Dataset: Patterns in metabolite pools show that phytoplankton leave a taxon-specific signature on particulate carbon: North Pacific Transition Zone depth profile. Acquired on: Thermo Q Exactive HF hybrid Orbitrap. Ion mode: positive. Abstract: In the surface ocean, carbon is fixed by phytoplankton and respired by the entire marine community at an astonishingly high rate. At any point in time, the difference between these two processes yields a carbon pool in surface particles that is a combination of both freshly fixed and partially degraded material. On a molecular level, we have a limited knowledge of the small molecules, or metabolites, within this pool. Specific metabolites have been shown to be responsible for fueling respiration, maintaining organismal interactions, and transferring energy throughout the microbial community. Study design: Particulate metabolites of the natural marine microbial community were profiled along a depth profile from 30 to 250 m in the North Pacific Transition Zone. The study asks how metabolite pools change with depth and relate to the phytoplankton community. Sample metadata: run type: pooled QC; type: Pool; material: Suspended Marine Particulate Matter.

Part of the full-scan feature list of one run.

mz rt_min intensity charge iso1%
136.062 3.59 2.3e5 - -
189.123 3.59 1.6e5 - -
401.248 3.59 1.5e5 - -
189.095 3.59 5.3e4 - -
288.144 3.59 4.4e4 - -
256.263 3.59 4.2e4 - -
434.669 3.59 3.9e4 - -
176.093 3.59 3.8e4 - -
71.061 3.59 3.4e4 - -
89.035 3.59 3.2e4 - -
233.140 3.59 3.0e4 - -
170.100 3.61 2.4e5 - -
116.071 3.61 1.8e5 - -
193.134 3.61 1.6e5 - -
125.079 3.61 1.6e5 - -
251.991 3.61 1.5e5 - -
173.100 3.61 1.2e5 - -
97.084 3.61 9.7e4 - -
168.066 3.61 6.5e4 - -
150.055 3.61 4.6e4 - -
174.106 3.61 4.0e4 - -
194.093 3.61 3.9e4 - -
540.212 3.61 3.4e4 - -
172.081 3.61 3.2e4 - -
262.144 3.61 3.2e4 - -
278.211 3.62 7.7e4 - -
170.078 3.62 6.2e4 - -
397.912 3.65 1.1e5 - -
304.176 3.65 3.8e4 - -
211.299 3.65 3.6e4 - -
388.197 3.65 3.4e4 - -
212.895 3.65 3.4e4 - -
244.191 3.65 3.2e4 - -
245.150 3.65 3.1e4 - -
276.196 3.67 2.5e5 1 19
313.176 3.67 1.8e5 1 18
223.977 3.67 1.6e5 - -
213.094 3.67 1.4e5 - -
221.095 3.67 5.8e4 - -
215.139 3.67 4.4e4 - -
187.097 3.67 4.4e4 - -
152.118 3.67 4.3e4 - -
294.145 3.67 3.9e4 - -
121.072 3.67 3.8e4 - -
656.754 3.67 3.6e4 - -
186.113 3.67 3.3e4 - -
140.054 3.67 3.2e4 - -
73.077 3.68 4.7e4 - -
75.056 3.70 1.0e5 - -
93.045 3.70 7.0e4 - -
311.020 3.70 6.2e4 - -
415.211 3.70 3.5e4 - -
195.123 3.71 6.2e4 - -
284.295 3.71 3.6e4 - -
219.134 3.73 9.8e4 - -
370.186 3.73 3.4e4 - -
290.171 3.74 3.5e4 - -
209.129 3.74 3.2e4 - -
223.108 3.74 3.2e4 - -
243.207 3.76 1.7e5 1 18
313.285 3.76 3.5e4 - -
230.248 3.77 8.6e4 - -
244.264 3.77 5.2e4 - -
297.290 3.77 3.3e4 - -
164.101 3.79 1.5e5 - -
184.064 3.79 1.1e5 - -
241.227 3.79 6.0e4 - -
229.191 3.79 5.2e4 - -
392.216 3.79 4.8e4 - -
180.121 3.79 4.6e4 - -
242.284 3.79 3.8e4 - -
134.081 3.80 3.5e4 - -
143.118 3.80 3.3e4 - -
238.119 3.80 3.3e4 - -
261.160 3.83 3.3e4 - -
169.108 3.83 3.1e4 - -
257.165 3.88 6.6e4 - -
204.124 3.88 4.6e4 - -
208.108 3.88 3.8e4 - -
206.067 3.88 3.3e4 - -
160.087 3.90 3.5e4 - -
211.299 3.91 3.1e4 - -
117.103 3.93 7.7e4 - -
227.212 3.93 3.6e4 - -
169.134 3.93 3.1e4 - -
209.129 3.94 3.3e4 - -
194.104 3.96 3.9e4 - -
299.160 3.96 3.8e4 - -
238.119 3.96 3.2e4 - -
230.118 3.96 3.2e4 - -
279.019 3.97 4.2e4 - -
183.113 3.97 3.4e4 - -
150.077 3.99 5.0e4 - -
260.161 4.00 7.4e4 - -
269.161 4.00 4.6e4 - -
551.209 4.00 3.2e4 - -
111.075 4.00 3.1e4 - -
112.051 4.02 1.9e5 - -
213.094 4.02 1.1e5 - -
125.043 4.02 6.1e4 - -
